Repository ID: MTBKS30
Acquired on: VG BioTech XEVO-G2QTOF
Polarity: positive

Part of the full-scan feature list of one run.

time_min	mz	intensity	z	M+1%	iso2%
6.13	498.230	1.2e2	-	-	-
6.14	532.262	1.8e2	-	-	-
6.14	142.120	1.3e2	-	-	-
6.14	1082.169	1.3e2	-	-	-
6.14	1082.742	2.6e2	-	-	-
6.14	111.522	2.4e2	-	-	-
6.14	641.141	1.7e2	-	-	-
6.14	481.232	1.4e2	-	-	-
6.14	1262.696	1.3e2	-	-	-
6.15	947.281	2.1e2	-	-	-
6.15	90.504	2.1e2	-	-	-
6.15	627.270	1.4e2	-	-	-
6.15	147.929	1.2e2	-	-	-
6.16	462.194	3.8e2	-	-	-
6.16	110.020	3.0e2	-	-	-
6.16	453.267	2.7e2	-	-	-
6.16	186.960	1.7e2	-	-	-
6.16	1083.002	1.2e2	-	-	-
6.16	634.304	4.8e2	1	52	-
6.16	130.007	3.1e2	-	-	-
6.16	184.983	2.3e2	-	-	-
6.16	224.159	2.0e2	-	-	-
6.16	1262.875	2.0e2	-	-	-
6.17	626.246	3.5e2	-	-	-
6.17	1083.171	2.0e2	-	-	-
6.17	1263.043	1.8e2	-	-	-
6.17	616.290	3.3e2	-	-	-
6.17	128.950	2.6e2	-	-	-
6.17	554.196	1.9e2	-	-	-
6.17	587.196	1.8e2	-	-	-
6.17	203.182	1.6e2	-	-	-
6.17	561.279	1.5e2	-	-	-
6.17	287.236	1.5e2	-	-	-
6.17	463.196	1.2e2	-	-	-
6.18	586.184	3.7e2	1	45	-
6.18	1082.475	2.4e2	-	-	-
6.18	130.965	2.1e2	-	-	-
6.18	239.203	1.5e2	-	-	-
6.18	227.164	1.2e2	-	-	-
6.21	569.177	2.2e2	-	-	-
6.21	169.979	1.5e2	-	-	-
6.21	154.986	1.2e2	-	-	-
6.21	1082.307	1.8e2	-	-	-
6.21	441.296	1.5e2	-	-	-
6.21	453.258	1.4e2	-	-	-
6.21	559.241	1.3e2	-	-	-
6.22	527.195	4.9e2	-	-	-
6.22	639.176	3.8e2	1	41	-
6.22	467.241	3.2e2	-	-	-
6.22	604.221	1.8e2	-	-	-
6.22	559.222	1.6e2	-	-	-
6.22	133.100	1.5e2	-	-	-
6.23	655.261	1.8e2	-	-	-
6.23	224.168	1.5e2	-	-	-
6.23	572.250	1.3e2	-	-	-
6.23	542.213	1.6e2	-	-	-
6.23	295.221	1.3e2	-	-	-
6.24	712.169	2.8e2	-	-	-
6.24	713.184	2.2e2	-	-	-
6.24	169.124	2.1e2	-	-	-
6.24	605.184	1.9e2	-	-	-
6.24	295.227	1.5e2	-	-	-
6.24	657.273	1.4e2	-	-	-
6.24	947.293	1.2e2	-	-	-
6.25	510.192	1.8e2	-	-	-
6.25	657.286	1.6e2	-	-	-
6.25	1082.352	1.2e2	-	-	-
6.25	224.165	2.2e2	-	-	-
6.25	609.161	2.1e2	-	-	-
6.25	658.281	1.6e2	-	-	-
6.25	407.101	1.2e2	-	-	-
6.26	712.194	3.5e2	1	39	-
6.26	483.233	3.0e2	-	-	-
6.26	569.188	2.1e2	-	-	-
6.26	130.011	1.8e2	-	-	-
6.26	113.017	1.6e2	-	-	-
6.26	223.170	1.4e2	-	-	-
6.27	677.228	3.9e2	-	-	-
6.27	541.198	2.7e2	-	-	-
6.27	691.269	2.0e2	-	-	-
6.27	1082.613	1.5e2	-	-	-
6.27	441.300	1.4e2	-	-	-
6.27	147.927	1.2e2	-	-	-
6.27	453.268	2.3e2	-	-	-
6.27	183.137	1.5e2	-	-	-
6.27	605.188	1.3e2	-	-	-
6.27	528.195	1.2e2	-	-	-
6.28	698.223	3.6e2	1	39	-
6.28	481.216	3.1e2	-	-	-
6.28	251.134	1.9e2	-	-	-
6.28	1082.600	1.5e2	-	-	-
6.28	516.254	1.3e2	-	-	-
6.28	569.181	1.2e2	-	-	-
6.29	604.193	4.2e2	-	-	-
6.29	1262.711	1.8e2	-	-	-
6.29	169.121	1.8e2	-	-	-
6.29	699.219	1.7e2	-	-	-
6.29	483.189	1.4e2	-	-	-
6.29	604.210	1.9e2	-	-	-
6.29	616.309	1.5e2	-	-	-
6.30	708.358	3.4e2	-	-	-
6.30	169.972	1.3e2	-	-	-
6.30	139.110	1.2e2	-	-	-
6.31	453.260	2.5e2	-	-	-
6.31	184.984	2.3e2	-	-	-
6.31	549.169	2.1e2	-	-	-
6.31	143.037	1.6e2	-	-	-
6.31	171.147	1.5e2	-	-	-
6.32	188.957	2.0e2	-	-	-
6.32	543.188	1.6e2	-	-	-
6.32	1083.019	1.5e2	-	-	-
6.32	1262.886	1.5e2	-	-	-
6.32	169.119	1.4e2	-	-	-
6.33	303.570	3.3e2	-	-	-
6.33	121.101	2.7e2	-	-	-
6.33	558.240	1.8e2	-	-	-
6.33	135.116	1.7e2	-	-	-
6.36	523.198	3.1e2	1	20	-
6.36	295.230	2.6e2	-	-	-
6.36	304.566	2.1e2	-	-	-
6.36	526.203	2.0e2	-	-	-
6.36	142.124	1.3e2	-	-	-
6.36	587.184	1.3e2	-	-	-
6.37	634.310	2.9e2	-	-	-
6.37	295.235	2.3e2	-	-	-
6.37	277.220	1.9e2	-	-	-
6.38	586.182	1.9e2	-	-	-
6.38	143.043	1.2e2	-	-	-
6.39	90.504	2.4e2	-	-	-
6.39	128.951	1.9e2	-	-	-
6.39	163.039	1.7e2	-	-	-
6.39	130.967	2.9e2	-	-	-
6.39	251.133	1.3e2	-	-	-
6.39	499.238	1.2e2	-	-	-
6.40	224.166	3.0e2	-	-	-
6.40	585.156	2.3e2	-	-	-
6.40	128.946	1.6e2	-	-	-
6.40	483.210	1.2e2	-	-	-
6.41	529.208	4.2e2	-	-	-
6.41	634.294	2.1e2	-	-	-
6.41	147.929	1.6e2	-	-	-
6.41	516.260	3.0e2	-	-	-
6.41	121.064	1.2e2	-	-	-
6.42	537.191	3.2e2	-	-	-
6.42	158.958	3.1e2	-	-	-
6.42	544.289	2.4e2	-	-	-
6.42	481.222	4.2e2	-	-	-
6.42	241.216	2.7e2	-	-	-
6.42	565.219	2.3e2	-	-	-
6.42	295.227	2.2e2	-	-	-
6.42	453.258	2.2e2	-	-	-
6.42	1082.616	1.4e2	-	-	-
6.42	690.307	1.4e2	-	-	-
6.42	516.241	1.4e2	-	-	-
6.42	153.123	1.3e2	-	-	-
6.42	604.194	4.6e2	-	-	-
6.42	565.209	2.2e2	-	-	-
6.42	499.247	1.4e2	-	-	-
6.42	223.991	1.3e2	-	-	-
6.43	527.192	3.0e2	-	-	-
6.43	297.632	2.1e2	-	-	-
6.43	190.956	1.8e2	-	-	-
6.43	90.506	1.5e2	-	-	-
6.43	656.280	1.3e2	-	-	-
6.44	710.246	5.0e2	-	-	-
6.44	711.237	2.8e2	-	-	-
6.44	655.286	1.8e2	-	-	-
6.44	307.173	1.8e2	-	-	-
6.44	223.169	1.7e2	-	-	-
6.44	125.059	1.7e2	-	-	-
6.44	609.164	1.3e2	-	-	-
6.45	276.625	2.6e2	-	-	-
6.45	515.225	2.5e2	-	-	-
6.45	677.230	1.9e2	-	-	-
6.45	164.038	1.7e2	-	-	-
6.45	1082.596	1.6e2	-	-	-
6.45	595.246	4.3e2	1	25	-
6.45	605.182	1.5e2	-	-	-
6.45	102.012	1.4e2	-	-	-
6.46	462.190	3.4e2	-	-	-
6.46	676.225	2.1e2	-	-	-
6.46	654.256	1.4e2	-	-	-
6.47	691.376	3.9e2	-	-	-
6.47	709.363	3.4e2	-	-	-
6.47	224.162	2.6e2	-	-	-
6.47	586.188	1.8e2	-	-	-
6.47	585.173	2.9e2	-	-	-
6.47	135.117	1.9e2	-	-	-
6.47	127.041	1.2e2	-	-	-
6.48	692.373	3.8e2	-	-	-
6.48	553.245	2.1e2	-	-	-
6.48	1082.744	2.1e2	-	-	-
6.48	139.986	1.6e2	-	-	-
6.51	589.204	4.1e2	-	-	-
6.51	407.296	3.1e2	1	26	-
6.51	425.297	2.7e2	-	-	-
6.51	530.211	3.6e2	-	-	-
6.51	313.134	1.6e2	-	-	-
6.51	185.154	1.6e2	-	-	-
6.51	655.249	1.4e2	-	-	-
6.51	443.322	2.9e2	-	-	-
6.51	465.225	2.3e2	-	-	-
6.51	184.983	2.2e2	-	-	-
6.51	265.157	1.3e2	-	-	-
6.51	467.243	1.2e2	-	-	-
6.52	156.990	1.6e2	-	-	-
6.52	203.180	4.4e2	-	-	-
6.52	148.059	1.6e2	-	-	-
6.53	130.007	4.0e2	-	-	-
6.53	541.205	2.2e2	-	-	-
6.53	102.015	2.1e2	-	-	-
6.53	1082.753	2.1e2	-	-	-
6.53	1083.173	1.2e2	-	-	-
6.53	655.269	3.3e2	-	-	-
6.53	169.981	1.6e2	-	-	-
6.53	426.309	1.6e2	-	-	-
6.53	656.262	1.3e2	-	-	-
6.53	223.987	1.3e2	-	-	-
6.54	259.206	2.4e2	-	-	-
6.54	251.142	2.1e2	-	-	-
6.54	526.272	4.3e2	-	-	-
6.54	153.127	4.1e2	-	-	-
6.54	128.950	2.2e2	-	-	-
6.54	149.131	1.6e2	-	-	-
6.54	143.036	1.2e2	-	-	-
6.54	295.229	1.8e2	-	-	-
6.54	566.219	1.2e2	-	-	-
6.54	171.149	1.2e2	-	-	-
6.54	111.521	2.5e2	-	-	-
6.54	110.017	2.1e2	-	-	-
6.54	523.199	1.6e2	-	-	-
6.54	620.332	1.6e2	-	-	-
6.54	147.932	1.5e2	-	-	-
6.54	186.983	1.2e2	-	-	-
6.55	90.507	2.7e2	-	-	-
6.55	604.180	2.4e2	-	-	-
6.55	142.123	2.0e2	-	-	-
6.55	102.012	1.6e2	-	-	-
6.55	529.192	2.8e2	-	-	-
6.55	563.227	2.3e2	-	-	-
6.55	149.931	1.8e2	-	-	-
6.55	139.992	1.2e2	-	-	-
6.55	139.109	1.4e2	-	-	-
6.55	589.209	1.3e2	-	-	-
6.56	169.975	3.1e2	-	-	-
6.56	507.256	1.8e2	-	-	-
6.56	278.220	2.2e2	-	-	-
6.56	142.120	1.6e2	-	-	-
6.56	130.051	1.6e2	-	-	-
6.56	121.064	1.3e2	-	-	-
6.56	91.500	1.2e2	-	-	-
6.56	130.965	2.5e2	-	-	-
6.56	143.039	2.0e2	-	-	-
6.57	171.991	1.4e2	-	-	-
6.57	1082.890	1.3e2	-	-	-
6.57	585.192	2.2e2	-	-	-
6.57	186.953	1.3e2	-	-	-
6.58	110.020	3.3e2	-	-	-
6.58	139.986	3.1e2	-	-	-
6.58	251.137	2.8e2	-	-	-
6.58	113.016	2.6e2	-	-	-
6.58	1082.461	1.9e2	-	-	-
6.58	565.215	1.7e2	-	-	-
6.58	147.933	1.7e2	-	-	-
6.58	171.136	1.4e2	-	-	-
6.58	295.224	1.3e2	-	-	-
6.58	139.115	1.3e2	-	-	-
6.58	186.978	1.2e2	-	-	-
6.58	224.165	3.1e2	-	-	-
6.58	604.197	2.8e2	-	-	-
6.58	147.930	1.4e2	-	-	-
6.58	183.136	1.2e2	-	-	-
6.58	184.989	1.5e2	-	-	-
6.58	190.954	1.3e2	-	-	-
6.58	139.991	1.2e2	-	-	-
6.59	154.990	1.4e2	-	-	-
6.59	186.960	1.2e2	-	-	-
6.60	594.189	1.5e2	-	-	-
6.60	308.111	1.2e2	-	-	-
6.60	625.241	1.2e2	-	-	-
6.61	324.094	3.2e2	-	-	-
6.61	476.177	1.4e2	-	-	-
6.63	569.223	3.3e2	-	-	-
6.63	332.085	2.9e2	-	-	-
6.63	538.161	2.8e2	-	-	-
6.63	555.149	1.6e2	-	-	-
6.63	287.596	1.2e2	-	-	-
6.67	334.081	4.4e2	-	-	-
6.67	449.210	3.3e2	-	-	-
6.67	545.205	2.3e2	-	-	-
6.67	532.300	1.5e2	-	-	-
6.68	502.270	4.8e2	-	-	-
6.68	421.234	2.0e2	-	-	-
6.68	325.583	1.9e2	-	-	-
6.68	203.179	1.8e2	-	-	-
6.69	221.190	3.8e2	-	-	-
6.69	468.230	2.0e2	-	-	-
6.70	603.180	4.5e2	-	-	-
6.70	504.283	3.6e2	1	41	-
6.70	163.039	2.2e2	-	-	-
6.70	121.102	1.5e2	-	-	-
6.71	499.243	1.6e2	-	-	-
6.71	169.978	2.1e2	-	-	-
6.71	650.293	1.6e2	-	-	-
6.72	111.523	1.8e2	-	-	-
6.72	188.957	1.8e2	-	-	-
6.72	112.518	1.8e2	-	-	-
6.72	102.013	1.6e2	-	-	-
6.73	192.143	1.9e2	-	-	-
6.73	90.506	2.1e2	-	-	-
6.74	511.203	3.0e2	-	-	-
6.74	149.933	1.6e2	-	-	-
6.74	171.147	1.6e2	-	-	-
6.74	551.161	1.5e2	-	-	-
6.74	90.502	1.3e2	-	-	-
6.75	496.205	4.3e2	1	19	-
6.75	541.224	1.9e2	-	-	-
6.75	169.974	1.5e2	-	-	-
6.75	190.960	1.3e2	-	-	-
6.76	530.246	1.7e2	-	-	-
6.76	587.203	1.2e2	-	-	-
6.76	603.191	2.9e2	-	-	-
6.76	111.520	2.0e2	-	-	-
6.76	293.210	1.6e2	-	-	-
6.76	529.185	1.3e2	-	-	-
6.77	510.193	3.4e2	-	-	-
6.77	541.231	2.0e2	-	-	-
6.77	130.003	1.8e2	-	-	-
6.78	495.210	3.5e2	-	-	-
6.78	139.989	2.4e2	-	-	-
6.78	182.986	1.6e2	-	-	-
6.78	211.166	1.2e2	-	-	-
6.79	186.982	1.2e2	-	-	-
6.82	251.137	2.6e2	-	-	-
6.82	587.190	2.0e2	-	-	-
6.82	293.214	1.8e2	-	-	-
6.82	625.156	1.5e2	-	-	-
6.83	510.179	4.5e2	-	-	-
6.83	511.189	2.4e2	-	-	-
6.83	441.299	1.5e2	-	-	-
6.83	169.982	2.3e2	-	-	-
6.83	609.168	1.5e2	-	-	-
6.84	295.229	3.5e2	-	-	-
6.84	519.206	2.5e2	-	-	-
6.84	527.188	4.1e2	-	-	-
6.84	614.259	3.1e2	-	-	-
6.84	111.522	1.8e2	-	-	-
6.84	148.058	1.2e2	-	-	-
6.84	607.157	4.1e2	-	-	-
6.84	421.237	2.0e2	-	-	-
6.84	188.954	1.7e2	-	-	-
6.84	160.099	1.6e2	-	-	-
6.84	587.241	1.4e2	-	-	-
6.85	143.040	1.7e2	-	-	-
6.85	608.169	1.6e2	-	-	-
6.85	142.121	1.7e2	-	-	-
6.85	182.986	1.4e2	-	-	-
6.86	153.127	2.1e2	-	-	-
6.86	155.104	1.5e2	-	-	-
6.86	223.992	1.4e2	-	-	-
6.86	607.144	3.9e2	-	-	-
6.86	491.170	2.5e2	-	-	-
6.86	195.991	1.6e2	-	-	-
6.86	91.503	1.2e2	-	-	-
6.86	565.207	3.1e2	-	-	-
6.86	113.016	1.8e2	-	-	-
6.86	130.964	1.5e2	-	-	-
6.86	109.101	1.2e2	-	-	-
6.87	604.208	1.8e2	-	-	-
6.88	630.269	1.9e2	-	-	-
6.88	141.981	1.3e2	-	-	-
6.89	130.007	2.9e2	-	-	-
6.89	139.987	2.6e2	-	-	-
6.89	130.968	2.1e2	-	-	-
6.90	228.197	4.8e2	-	-	-
6.90	586.235	1.5e2	-	-	-
6.90	148.063	1.3e2	-	-	-
6.90	195.988	1.2e2	-	-	-
6.90	228.193	4.5e2	-	-	-
6.90	110.019	3.9e2	-	-	-
6.90	690.356	2.9e2	1	48	-
6.90	169.978	2.5e2	-	-	-
6.90	653.331	3.4e2	-	-	-
6.90	509.178	3.1e2	-	-	-
6.90	153.130	1.6e2	-	-	-
6.91	309.209	1.8e2	-	-	-
6.91	181.121	4.6e2	-	-	-
6.91	224.165	3.0e2	-	-	-
6.91	156.991	1.8e2	-	-	-
6.91	128.948	1.3e2	-	-	-
6.91	309.224	1.2e2	-	-	-
6.92	405.276	4.7e2	1	32	-
6.92	630.276	2.6e2	-	-	-
6.92	89.504	1.3e2	-	-	-
6.92	130.005	2.6e2	-	-	-
6.92	199.131	3.2e2	-	-	-
6.92	671.365	3.1e2	-	-	-
6.92	169.972	2.0e2	-	-	-
6.92	186.982	2.0e2	-	-	-
6.92	163.037	1.9e2	-	-	-
